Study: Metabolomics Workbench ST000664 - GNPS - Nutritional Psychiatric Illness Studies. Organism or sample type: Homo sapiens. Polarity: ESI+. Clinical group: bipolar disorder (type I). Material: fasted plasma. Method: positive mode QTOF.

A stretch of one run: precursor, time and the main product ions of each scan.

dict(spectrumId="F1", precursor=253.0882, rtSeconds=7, data={59.0628: 39, 88.9377: 2, 114.9536: 3, 116.9677: 67, 134.9773: 6, 152.9911: 2, 195.0357: 100, 253.0871: 12})

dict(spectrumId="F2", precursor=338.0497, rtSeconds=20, data={71.0342: 22, 73.0310: 5, 88.0586: 19, 90.0553: 4, 105.0841: 5, 107.0785: 1, 124.0336: 2, 143.0554: 1, 177.0323: 100, 179.0294: 99, 194.0554: 2, 196.0534: 2, 230.0309: 3, 232.0247: 7, 283.0318: 4, 285.0304: 15, 287.0259: 1, 302.0080: 2, 336.0312: 2})

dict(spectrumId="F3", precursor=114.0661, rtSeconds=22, data={55.0541: 13, 69.0655: 22, 72.0427: 20, 79.0508: 22, 86.0674: 100, 96.0754: 14, 96.9164: 14})

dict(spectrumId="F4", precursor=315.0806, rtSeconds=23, data={98.9174: 10, 112.8956: 29, 114.8932: 100, 116.8917: 21, 135.0041: 18, 150.9768: 52, 172.8526: 11, 174.8467: 7, 180.9693: 9, 196.8904: 10, 198.1092: 7, 232.8131: 16, 232.9828: 10, 232.9966: 8, 233.0834: 8, 254.9063: 11, 254.9684: 30, 255.1106: 33, 256.8524: 11, 269.1338: 7, 287.1350: 32, 297.1332: 10})

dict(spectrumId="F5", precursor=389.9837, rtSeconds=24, data={112.8974: 44, 114.8971: 22, 151.9453: 19, 193.9990: 100, 210.0089: 45, 210.0193: 45, 250.0211: 16, 291.9627: 53, 307.8728: 18, 343.9773: 77, 373.0429: 40})

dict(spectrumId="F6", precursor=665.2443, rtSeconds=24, data={112.8998: 32, 136.9395: 66, 138.9349: 32, 218.9369: 44, 234.9164: 41, 292.8741: 94, 294.8750: 61, 300.9462: 100, 302.9417: 60, 310.8507: 31, 316.9210: 37, 320.9124: 71, 402.9265: 36, 482.9256: 31, 484.9372: 31, 500.9072: 52, 508.7993: 47, 564.9180: 92, 566.7615: 53, 566.9296: 50, 605.2375: 55, 665.2394: 51})

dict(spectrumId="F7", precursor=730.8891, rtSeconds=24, data={112.8962: 21, 114.8922: 21, 136.9408: 37, 218.9405: 18, 234.9192: 33, 270.8291: 29, 292.8748: 59, 294.8734: 100, 296.8738: 24, 308.8545: 21, 310.8461: 28, 316.9194: 32, 332.8963: 34, 354.9776: 25, 436.9830: 31, 450.8136: 21, 452.8031: 45, 452.9617: 19, 534.8074: 28, 534.8339: 19, 550.7826: 85, 632.7872: 63})

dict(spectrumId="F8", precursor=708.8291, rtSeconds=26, data={136.9400: 19, 218.9421: 13, 234.1726: 2, 234.9170: 45, 316.9217: 42, 332.8961: 50, 414.8972: 35, 430.8716: 9, 512.8738: 72, 528.8498: 12, 528.8945: 1, 610.8463: 100, 626.8227: 3, 708.8267: 50})

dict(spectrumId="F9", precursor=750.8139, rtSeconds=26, data={112.8956: 15, 136.9401: 12, 218.9429: 10, 234.9151: 10, 276.9086: 14, 292.8750: 97, 300.9499: 11, 308.8469: 19, 316.9223: 28, 332.8953: 15, 398.9207: 10, 414.9030: 12, 456.8863: 16, 472.8557: 45, 488.8228: 13, 496.8936: 15, 554.8550: 34, 570.8281: 72, 586.8012: 23, 610.8563: 12, 652.8394: 51, 750.8074: 100})

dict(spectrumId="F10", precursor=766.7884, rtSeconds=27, data={112.8956: 12, 136.9412: 11, 210.8745: 14, 218.9454: 13, 234.9200: 18, 292.8762: 74, 300.9620: 7, 308.8529: 35, 316.9224: 24, 332.8967: 18, 390.8539: 12, 414.8951: 13, 472.8539: 46, 488.8281: 63, 512.8731: 7, 570.8354: 75, 586.8109: 57, 594.8851: 6, 602.7698: 6, 610.8495: 11, 668.8036: 48, 766.7855: 100})

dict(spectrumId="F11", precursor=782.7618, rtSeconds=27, data={112.8952: 6, 136.9398: 10, 234.9159: 27, 292.8754: 46, 308.8532: 52, 316.9179: 17, 332.8947: 39, 390.8501: 16, 406.8273: 22, 414.8887: 10, 488.8290: 81, 504.8011: 26, 512.8745: 9, 586.8054: 100, 586.9979: 8, 602.7746: 40, 602.8516: 6, 610.8444: 24, 626.8189: 6, 684.7852: 35, 684.9905: 9, 782.7691: 93})

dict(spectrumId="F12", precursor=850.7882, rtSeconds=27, data={218.9406: 14, 292.8783: 25, 294.8736: 35, 310.8423: 17, 316.9192: 19, 392.9101: 33, 472.8518: 17, 474.8587: 27, 490.8331: 23, 556.8497: 23, 570.8483: 14, 572.8387: 54, 572.8850: 14, 654.8109: 19, 654.8489: 15, 654.8719: 13, 668.7667: 10, 670.7877: 15, 670.8846: 16, 752.7993: 30, 752.8337: 14, 850.7854: 100})

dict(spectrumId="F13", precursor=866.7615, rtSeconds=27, data={234.9172: 15, 292.8741: 31, 294.8736: 23, 308.8527: 14, 310.8496: 21, 316.9248: 20, 332.8897: 18, 332.9088: 14, 392.9060: 15, 472.8568: 17, 474.8508: 30, 488.8208: 14, 490.8249: 37, 496.8964: 18, 570.8331: 20, 572.8077: 16, 572.8414: 19, 588.8177: 28, 670.7964: 24, 768.7879: 37, 806.7490: 13, 866.7625: 100})

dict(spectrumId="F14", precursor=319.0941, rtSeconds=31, data={93.0707: 2, 94.9304: 8, 136.9403: 44, 138.9378: 58, 160.9037: 4, 176.8852: 1, 176.9331: 1, 218.9438: 13, 218.9627: 2, 220.8987: 7, 220.9428: 29, 220.9637: 7, 221.0068: 3, 234.9079: 5, 234.9233: 2, 236.9136: 17, 236.9407: 3, 261.1013: 5, 274.9109: 2, 319.0942: 100})

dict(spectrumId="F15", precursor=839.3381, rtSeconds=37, data={425.1370: 26, 453.1683: 100, 839.3392: 11})

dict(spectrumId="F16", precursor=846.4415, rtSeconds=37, data={119.0857: 11, 135.0802: 3, 281.1387: 6, 295.1177: 2, 397.1997: 1, 415.2117: 100, 432.2384: 45, 846.4433: 18})

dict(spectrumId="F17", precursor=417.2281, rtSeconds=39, data={91.0545: 4, 106.0708: 1, 107.0857: 3, 108.0877: 1, 115.0529: 2, 117.0685: 1, 119.0855: 100, 120.0891: 68, 121.0921: 19, 129.0561: 2, 133.0630: 3, 134.0670: 2, 135.0791: 5, 135.1212: 1, 136.0823: 5, 137.0840: 1, 281.1408: 1, 282.1383: 1, 283.1459: 3, 296.1217: 2, 297.1248: 2, 399.2071: 2})

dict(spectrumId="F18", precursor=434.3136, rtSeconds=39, data={59.0622: 4, 69.0344: 1, 91.0546: 1, 107.0858: 3, 108.0888: 2, 119.0854: 41, 120.0888: 29, 121.0922: 7, 129.0554: 2, 135.0802: 16, 136.0833: 11, 137.0866: 5, 147.0655: 2, 281.1357: 3, 282.1416: 5, 283.1447: 7, 297.1242: 1, 399.2013: 2, 415.8815: 2, 416.2146: 4, 417.2174: 100, 434.3109: 24})

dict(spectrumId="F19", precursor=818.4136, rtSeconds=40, data={119.0852: 11, 135.0801: 3, 267.1217: 2, 281.1380: 5, 295.1172: 1, 387.1792: 22, 397.1960: 1, 404.2057: 13, 413.8807: 1, 413.9020: 1, 415.2113: 100, 432.2358: 48, 818.4062: 15})

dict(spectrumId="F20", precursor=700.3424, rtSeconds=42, data={119.0883: 2, 171.0478: 1, 201.0545: 6, 269.2043: 1, 285.2508: 1, 286.1443: 100, 286.2077: 2, 415.2174: 4, 432.2305: 2, 437.1953: 2, 453.1733: 11, 454.1752: 13, 700.3527: 3})

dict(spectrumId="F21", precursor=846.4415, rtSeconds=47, data={119.0862: 10, 135.0808: 3, 281.1391: 5, 295.1184: 1, 397.2028: 1, 415.2124: 100, 432.2386: 33, 846.4419: 12})

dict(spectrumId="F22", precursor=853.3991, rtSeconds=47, data={415.2112: 1, 437.1936: 69, 438.1967: 100, 439.2005: 64, 853.4045: 44})

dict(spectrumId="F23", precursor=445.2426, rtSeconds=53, data={59.0624: 31, 120.0866: 1, 195.0371: 3, 224.1088: 1, 263.1245: 2, 271.2062: 2, 296.9897: 1, 337.1314: 1, 341.0201: 1, 364.3185: 1, 364.3379: 2, 384.9741: 2, 391.3461: 5, 392.3303: 3, 427.3103: 2, 427.3208: 2, 427.3754: 3, 428.1315: 2, 428.2914: 1, 428.3433: 2, 429.0832: 1, 445.2407: 100})

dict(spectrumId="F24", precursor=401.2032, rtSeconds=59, data={59.0629: 89, 119.0875: 2, 120.0861: 8, 123.1177: 2, 239.1271: 9, 240.1274: 5, 240.2232: 3, 257.1501: 2, 289.0647: 3, 297.1196: 2, 300.1598: 7, 318.1653: 2, 341.2111: 7, 345.1302: 4, 401.2041: 100})

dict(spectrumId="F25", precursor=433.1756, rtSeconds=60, data={69.0348: 2, 85.0312: 1, 91.0605: 1, 107.0841: 3, 111.0460: 1, 117.0706: 1, 119.0852: 46, 120.0892: 26, 130.0610: 1, 135.0811: 15, 136.0850: 11, 147.0677: 3, 195.0384: 1, 277.1135: 1, 281.1367: 6, 282.1430: 7, 296.1291: 2, 398.2109: 2, 415.1996: 5, 416.2133: 100, 418.9225: 2, 433.1703: 7})

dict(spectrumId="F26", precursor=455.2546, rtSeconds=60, data={59.0620: 39, 133.0834: 1, 353.2145: 1, 438.2387: 2, 438.3346: 4, 453.7255: 2, 455.2523: 100})

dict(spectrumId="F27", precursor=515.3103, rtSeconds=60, data={59.0630: 14, 83.0870: 1, 100.1121: 2, 101.1185: 1, 195.0304: 1, 217.0216: 1, 237.0934: 1, 321.2409: 2, 415.2016: 1, 416.2131: 2, 455.1357: 1, 498.3688: 3, 515.3123: 100})

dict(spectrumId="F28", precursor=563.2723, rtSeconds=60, data={59.0621: 9, 116.9685: 1, 195.0353: 3, 317.1704: 1, 420.2683: 1, 459.0266: 1, 459.1884: 1, 503.1993: 1, 503.2936: 10, 521.3343: 1, 527.3113: 1, 563.2747: 100})

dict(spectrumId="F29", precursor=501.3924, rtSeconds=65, data={59.0621: 6, 121.1039: 2, 130.0750: 2, 143.0816: 2, 231.2116: 2, 277.1711: 1, 298.9507: 2, 329.2672: 2, 353.2398: 3, 360.2636: 34, 419.1860: 27, 440.9537: 2, 441.1224: 8, 441.1552: 3, 447.3635: 2, 465.3118: 1, 465.3698: 1, 466.3512: 4, 483.2759: 15, 483.3720: 5, 484.3735: 6, 501.3889: 100})

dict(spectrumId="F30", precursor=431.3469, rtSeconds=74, data={59.0622: 85, 116.9629: 3, 195.0373: 39, 237.0826: 60, 372.2420: 4, 431.3438: 100})
